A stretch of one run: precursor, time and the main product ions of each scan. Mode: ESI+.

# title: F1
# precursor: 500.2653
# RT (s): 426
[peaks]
173.019 (8) / 247.169 (4) /
412.732 (5) / 413.232 (32) /
414.253 (5) / 415.249 (4) /
431.247 (34) / 432.255 (7) /
435.254 (4) / 443.363 (4) /
449.256 (100) / 450.262 (35) /
457.328 (5) / 477.251 (12) /
483.345 (5) / 497.354 (18) /
498.355 (12)

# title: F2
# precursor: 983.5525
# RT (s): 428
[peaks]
85.066 (3) / 205.109 (4) /
639.482 (4) / 983.541 (100)

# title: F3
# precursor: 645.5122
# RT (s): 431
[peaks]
341.231 (2) / 343.216 (5) /
345.237 (100) / 346.243 (20) /
346.268 (16) / 361.221 (4)

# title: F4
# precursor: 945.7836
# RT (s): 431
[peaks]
323.255 (7) / 345.238 (100) /
346.241 (24) / 358.234 (3) /
639.485 (6) / 640.489 (20) /
641.493 (27) / 642.493 (10) /
643.478 (9) / 645.492 (5) /
646.498 (2)

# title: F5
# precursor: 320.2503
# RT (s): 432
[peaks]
121.103 (93) / 122.102 (76) /
135.117 (79) / 153.127 (68) /
163.148 (73) / 247.236 (78) /
265.249 (100) / 301.145 (63)

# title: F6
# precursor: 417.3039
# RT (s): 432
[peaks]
81.069 (8) / 105.071 (6) /
107.084 (8) / 128.059 (5) /
137.059 (100) / 138.062 (8) /
149.093 (9) / 151.077 (8) /
161.095 (8) / 163.076 (5) /
165.088 (37) / 175.078 (6) /
177.092 (13) / 189.094 (8) /
191.102 (5) / 203.105 (7) /
205.120 (12) / 207.100 (9) /
321.215 (21) / 322.214 (10) /
339.220 (62) / 340.223 (13) /
357.227 (49) / 375.238 (14)

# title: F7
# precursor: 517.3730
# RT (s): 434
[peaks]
176.991 (8) / 195.002 (4) /
251.028 (6) / 341.242 (3) /
349.172 (3) / 479.310 (3) /
499.343 (5) / 500.336 (3) /
517.371 (100)

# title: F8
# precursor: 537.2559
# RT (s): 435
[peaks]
162.102 (4) / 172.971 (4) /
198.973 (7) / 200.955 (4) /
262.924 (4) / 330.838 (4) /
405.208 (4) / 433.279 (4) /
478.232 (11) / 537.250 (100)

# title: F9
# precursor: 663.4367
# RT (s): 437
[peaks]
247.056 (3) / 283.190 (4) /
363.285 (3) / 663.431 (100)

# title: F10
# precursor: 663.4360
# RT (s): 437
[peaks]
485.292 (100) / 506.317 (91)

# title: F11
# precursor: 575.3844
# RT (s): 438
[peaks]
133.099 (3) / 189.165 (4) /
237.111 (3) / 455.346 (3) /
513.191 (4) / 517.365 (8) /
565.276 (3) / 573.410 (3) /
575.376 (100)

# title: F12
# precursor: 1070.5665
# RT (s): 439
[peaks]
1070.552 (100)

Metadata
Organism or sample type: Homo sapiens
Mass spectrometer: maXis
Preparation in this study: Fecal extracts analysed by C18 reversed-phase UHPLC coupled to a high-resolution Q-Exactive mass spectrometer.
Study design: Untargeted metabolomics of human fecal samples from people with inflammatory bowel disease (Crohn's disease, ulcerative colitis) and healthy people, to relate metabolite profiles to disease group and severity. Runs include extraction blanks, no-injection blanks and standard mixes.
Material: feces
Clinical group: ulcerative colitis
Title: IBD Severity Part 2 Human Samples
Keywords: Human, IBD, Fecal, Serum
